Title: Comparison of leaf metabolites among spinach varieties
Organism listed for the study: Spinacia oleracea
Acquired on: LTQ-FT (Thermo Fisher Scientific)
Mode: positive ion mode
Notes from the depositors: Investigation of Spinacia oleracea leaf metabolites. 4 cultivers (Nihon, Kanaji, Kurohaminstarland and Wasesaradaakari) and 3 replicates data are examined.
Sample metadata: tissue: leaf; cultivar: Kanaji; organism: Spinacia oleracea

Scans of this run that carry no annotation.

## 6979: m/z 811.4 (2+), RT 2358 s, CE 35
308.2,33
666.2,163
666.8,37
680.2,576
681.0,182
722.9,216
728.2,107
736.7,999
737.4,359
788.4,257
793.3,46
793.9,78
1065.5,45
1066.4,93
1164.5,109
1165.5,225
1166.5,32
1221.5,47
1222.5,99
1223.7,45

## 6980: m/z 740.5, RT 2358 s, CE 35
599.4,999

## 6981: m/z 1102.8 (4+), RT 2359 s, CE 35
358.0,60
392.4,58
485.2,266
486.4,211
487.2,146
504.2,90
607.2,113
608.4,105
647.1,203
648.3,253
665.2,563
666.3,999
687.7,49
730.4,42
811.7,46
860.5,46
875.5,61
891.7,91
892.5,89
893.4,173
970.4,49
971.7,133
989.5,116
1044.1,146
1044.7,120
1074.5,147
1084.5,683
1085.1,47

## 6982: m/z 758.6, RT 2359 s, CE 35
265.0,312
281.2,136
292.3,291
327.5,139
428.1,277
445.4,188
455.3,97
476.3,130
479.8,55
484.3,91
494.3,592
496.2,94
504.4,333
522.5,137
580.2,117
596.4,999
617.5,707
635.7,198
701.2,77
706.7,115
712.1,301
714.4,63
715.5,800
720.1,148
736.7,57
740.4,91
743.1,54
745.5,85

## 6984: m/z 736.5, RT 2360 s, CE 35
595.3,999

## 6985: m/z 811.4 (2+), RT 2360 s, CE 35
308.2,34
666.4,192
680.2,468
680.9,147
722.8,115
723.7,62
727.8,35
728.5,37
736.8,999
737.5,293
788.6,238
793.6,89
802.1,37
1065.4,50
1066.5,66
1164.5,101
1165.5,193
1166.5,38
1221.4,35
1222.6,85
1223.6,34

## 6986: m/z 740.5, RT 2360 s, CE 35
599.4,999

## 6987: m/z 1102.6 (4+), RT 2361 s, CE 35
339.1,56
340.2,56
485.2,232
486.4,218
487.3,34
504.2,71
514.2,56
536.3,52
607.4,91
608.3,111
618.8,51
647.4,154
648.3,354
665.3,585
666.3,999
778.4,49
834.2,50
860.8,33
892.5,172
893.6,100
911.5,38
971.4,223
1044.5,375
1072.6,66
1074.5,82
1084.5,588
1149.5,40
1287.7,40

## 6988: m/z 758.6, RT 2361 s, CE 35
281.3,73
302.2,122
305.5,221
317.3,53
319.3,127
339.5,123
347.6,82
382.3,104
437.4,96
476.4,233
487.9,78
494.4,356
496.3,248
504.2,139
522.3,170
575.3,80
576.2,245
578.3,71
596.3,513
617.4,943
620.5,110
625.9,56
635.5,64
660.7,71
709.4,167
715.3,999
722.4,62
740.7,203

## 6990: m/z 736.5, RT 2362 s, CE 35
595.3,999

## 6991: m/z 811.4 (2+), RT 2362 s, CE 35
666.2,110
679.8,116
680.5,382
722.8,106
723.5,42
727.8,32
736.9,999
788.3,158
789.0,37
793.7,76
995.5,35
1066.4,59
1164.5,65
1165.5,154
1166.6,57
1221.5,35
1222.6,47

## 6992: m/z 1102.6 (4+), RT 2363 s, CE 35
339.1,49
485.2,85
486.2,179
504.2,49
519.3,36
607.4,113
608.2,89
632.5,52
638.2,60
647.3,157
648.3,226
665.2,672
666.3,999
745.4,50
860.2,33
874.8,34
892.3,98
893.3,85
971.5,72
1027.9,42
1044.4,264
1065.2,40
1069.4,105
1084.5,479

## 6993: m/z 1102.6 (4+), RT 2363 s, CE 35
340.4,53
392.0,70
485.3,234
486.3,348
487.3,40
504.3,50
572.2,38
599.3,48
608.3,54
632.0,54
633.4,39
647.5,85
648.5,174
665.3,334
666.3,999
712.3,57
746.2,41
875.4,37
892.5,66
922.4,41
970.8,49
971.8,50
1028.2,66
1044.3,229
1058.5,44
1074.3,125
1084.2,266
1243.7,63

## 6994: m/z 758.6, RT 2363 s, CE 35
272.8,52
280.8,142
299.2,60
317.5,120
323.9,98
355.0,55
386.6,93
427.2,152
435.7,141
437.1,169
445.4,62
472.5,60
476.5,369
494.0,179
504.1,312
522.5,61
575.3,78
578.3,239
595.6,307
596.4,953
617.3,268
634.6,80
677.6,69
699.4,229
715.4,999
727.6,102
736.8,141
740.5,184

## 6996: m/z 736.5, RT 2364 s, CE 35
595.4,999

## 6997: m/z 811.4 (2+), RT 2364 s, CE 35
308.2,32
666.3,130
680.2,484
680.9,156
722.8,119
723.6,57
728.1,63
736.3,103
736.9,999
788.5,199
793.6,112
802.0,33
994.5,34
1065.4,53
1066.5,71
1164.5,73
1165.5,147
1166.5,67
1221.4,34
1222.5,70

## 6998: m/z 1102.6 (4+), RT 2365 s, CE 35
340.3,59
357.3,36
372.1,48
373.5,52
391.1,68
438.1,65
485.3,214
486.4,302
504.2,122
505.2,47
514.2,44
515.4,57
536.1,91
607.4,119
608.5,84
617.2,35
631.9,51
647.3,119
648.3,266
665.3,654
666.2,999
718.1,63
892.4,67
971.3,100
989.6,43
1044.5,233
1084.0,111
1084.7,634

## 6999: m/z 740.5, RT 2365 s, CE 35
599.4,999

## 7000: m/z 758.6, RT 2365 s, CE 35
315.0,118
327.4,409
381.1,302
455.9,78
458.2,92
466.3,71
476.2,519
485.9,121
504.4,316
507.5,138
522.1,121
523.4,142
562.6,88
577.3,180
595.3,79
596.3,999
598.8,82
607.6,123
610.3,234
617.4,175
647.5,133
699.3,99
701.4,112
715.3,650
735.3,200
738.1,91
740.3,133
741.5,97

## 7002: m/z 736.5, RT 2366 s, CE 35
595.3,999

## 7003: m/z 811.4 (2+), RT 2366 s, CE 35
666.2,131
666.8,52
680.1,469
680.9,192
723.1,142
728.1,66
736.7,999
737.4,396
788.4,213
793.7,111
794.5,36
995.5,58
1065.4,61
1066.5,110
1164.5,116
1165.5,209
1166.6,63
1221.5,44
1222.6,69

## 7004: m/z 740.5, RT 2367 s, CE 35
599.4,999

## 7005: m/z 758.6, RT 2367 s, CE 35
237.4,67
262.6,61
340.7,52
341.4,121
417.2,66
437.0,62
467.1,43
476.4,68
480.1,54
480.8,59
494.2,321
504.4,276
518.5,131
522.3,31
523.2,53
575.4,75
578.2,79
586.5,43
594.0,246
595.2,57
596.1,407
617.4,157
619.3,79
637.0,33
697.6,95
715.4,999
740.6,82

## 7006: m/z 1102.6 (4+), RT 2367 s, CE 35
339.3,34
340.3,48
485.3,136
486.3,165
487.3,68
504.2,78
537.3,32
607.3,106
608.2,93
620.3,31
632.5,39
637.4,43
647.3,204
648.2,228
665.3,742
666.2,999
746.2,34
835.3,34
860.3,54
874.5,39
875.5,34
876.3,35
892.2,50
893.4,108
971.4,53
989.4,97
1044.2,492
1084.5,485

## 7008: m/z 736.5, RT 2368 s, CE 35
595.4,999

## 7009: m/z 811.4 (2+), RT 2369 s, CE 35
666.1,113
666.8,70
680.2,443
680.9,172
722.9,194
727.6,39
728.6,54
736.7,999
737.5,355
788.5,244
793.5,105
995.4,32
1065.5,35
1066.5,81
1164.7,98
1165.6,165
1166.5,47
1221.8,38
1222.5,83
1223.6,44

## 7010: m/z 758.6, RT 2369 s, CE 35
281.4,87
308.4,153
320.3,57
370.2,165
398.5,111
414.8,104
421.4,55
460.1,77
474.4,104
476.5,130
496.3,172
504.3,47
562.3,147
574.8,453
595.2,35
596.0,131
602.5,32
603.6,91
617.4,294
635.1,55
639.3,47
646.0,62
661.3,184
715.3,999
740.3,260

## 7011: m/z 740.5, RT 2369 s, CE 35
599.4,999

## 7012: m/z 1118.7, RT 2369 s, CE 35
541.1,114
683.5,60
739.3,194
747.3,64
962.6,66
988.2,45
1010.4,200
1093.6,30
1097.6,999

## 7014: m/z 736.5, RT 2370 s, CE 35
595.3,999

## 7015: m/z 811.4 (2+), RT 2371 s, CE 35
308.1,31
666.2,145
667.0,40
679.9,184
680.6,440
722.8,162
728.1,67
736.9,999
738.0,56
788.5,250
793.2,40
794.1,72
995.3,33
1065.5,45
1066.5,88
1164.6,96
1165.5,149
1166.5,56
1221.5,31
1222.6,87

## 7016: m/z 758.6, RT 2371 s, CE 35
236.4,88
259.3,67
280.8,156
428.4,83
441.2,67
455.4,110
504.2,163
516.5,180
522.4,208
572.1,263
577.5,82
586.6,140
589.7,77
595.9,364
596.5,67
598.7,82
617.4,381
646.4,60
658.5,168
674.3,166
684.6,133
685.4,79
697.2,179
713.5,122
714.5,107
715.3,999
740.0,211
740.6,237

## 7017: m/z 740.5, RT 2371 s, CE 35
599.4,999

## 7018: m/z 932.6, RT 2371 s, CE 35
510.0,151
723.5,526
752.3,999
771.0,157
843.5,144
875.9,310
926.2,455

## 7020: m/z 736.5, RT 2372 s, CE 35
595.4,999

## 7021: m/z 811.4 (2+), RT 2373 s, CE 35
666.2,165
667.1,35
680.2,456
680.9,183
722.7,112
723.6,53
728.1,68
736.7,999
737.5,309
788.5,228
793.6,102
995.5,33
1065.4,43
1066.4,81
1164.4,105
1165.5,211
1166.6,49
1221.6,32
1222.6,76

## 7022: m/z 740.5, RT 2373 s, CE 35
599.4,999

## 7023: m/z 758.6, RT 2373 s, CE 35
340.3,129
365.4,104
377.5,43
462.3,262
476.4,330
480.4,67
494.5,199
504.5,200
517.7,64
522.4,61
554.2,44
595.4,63
599.7,125
617.5,759
618.3,160
625.4,37
628.5,80
635.4,273
640.8,265
658.6,30
697.6,81
712.3,221
715.3,999
726.0,44
740.3,364

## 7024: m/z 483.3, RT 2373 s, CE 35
187.5,157
188.3,171
201.1,106
220.3,696
266.2,128
282.6,279
283.4,228
317.6,118
321.2,116
353.1,110
361.5,120
365.4,128
393.3,438
397.4,106
401.8,389
402.7,375
404.9,135
406.2,178
424.0,361
426.2,371
437.1,174
438.0,279
441.8,276
455.4,200
459.8,256
465.3,695
466.2,999
474.3,605

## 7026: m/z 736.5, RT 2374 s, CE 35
595.3,999

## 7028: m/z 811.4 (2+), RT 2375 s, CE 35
308.3,36
665.9,86
666.5,131
671.7,31
680.2,586
680.9,178
722.8,145
723.4,65
728.1,79
736.7,999
737.4,443
788.4,295
793.7,133
995.4,36
1065.5,32
1066.5,99
1164.5,107
1165.5,182
1166.6,52
1221.8,42
1222.6,86

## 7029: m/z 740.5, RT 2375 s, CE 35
599.4,999

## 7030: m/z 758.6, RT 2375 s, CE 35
249.2,70
264.4,47
281.1,38
291.2,98
301.3,89
302.6,114
402.5,64
476.3,265
494.3,230
503.2,62
504.4,261
519.1,122
575.7,113
585.0,89
595.3,101
596.3,198
617.4,531
624.2,42
715.3,999
731.0,33
739.7,145
740.5,145

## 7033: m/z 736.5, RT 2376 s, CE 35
595.4,999

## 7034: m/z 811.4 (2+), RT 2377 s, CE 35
308.3,31
666.3,159
679.9,180
680.5,673
723.0,209
728.1,68
736.8,999
737.5,338
788.4,130
789.0,82
793.5,104
995.5,47
1065.5,43
1066.4,94
1164.4,63
1165.5,229
1166.5,50
1221.6,58
1222.6,65

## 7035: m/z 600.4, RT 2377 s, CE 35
203.2,158
204.2,62
210.2,48
211.1,49
221.2,999
222.2,541
247.1,63
248.3,71
281.2,53
287.2,68
299.1,95
300.3,116
301.2,66
328.3,53
365.2,67
374.3,57
391.1,256
392.2,326
402.4,52
419.1,71
420.3,169
427.3,125
428.3,272
490.3,54
507.4,148
508.4,412
581.4,118
582.3,464

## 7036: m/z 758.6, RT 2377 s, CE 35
243.5,46
281.2,250
437.1,78
443.4,85
454.2,99
473.7,127
476.3,87
484.3,37
485.5,52
494.2,306
504.4,144
522.3,185
537.3,122
578.6,133
596.4,293
597.1,255
603.5,59
604.3,93
617.5,519
618.3,159
635.3,90
639.3,67
669.5,41
685.4,94
701.6,47
704.6,135
715.2,999
740.7,154

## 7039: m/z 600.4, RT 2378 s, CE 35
183.3,67
203.1,141
204.3,71
207.4,67
209.3,60
221.1,999
222.2,605
247.3,90
288.3,95
299.2,196
300.2,99
302.2,62
327.3,75
348.4,79
391.3,185
392.4,350
419.2,78
420.3,209
427.3,199
428.2,222
454.4,61
507.4,119
508.4,408
526.3,107
544.1,101
564.3,74
581.2,151
582.3,419

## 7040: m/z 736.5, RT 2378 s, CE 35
595.4,999

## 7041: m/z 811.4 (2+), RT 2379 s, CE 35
666.2,108
666.9,32
680.2,394
680.9,136
722.8,134
723.5,32
728.0,65
736.9,999
737.9,41
788.3,124
788.9,52
793.2,30
793.8,36
995.4,31
1065.4,37
1066.5,50
1164.5,86
1165.5,123
1166.5,51
1221.6,35
1222.5,66

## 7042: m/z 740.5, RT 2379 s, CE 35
599.4,999
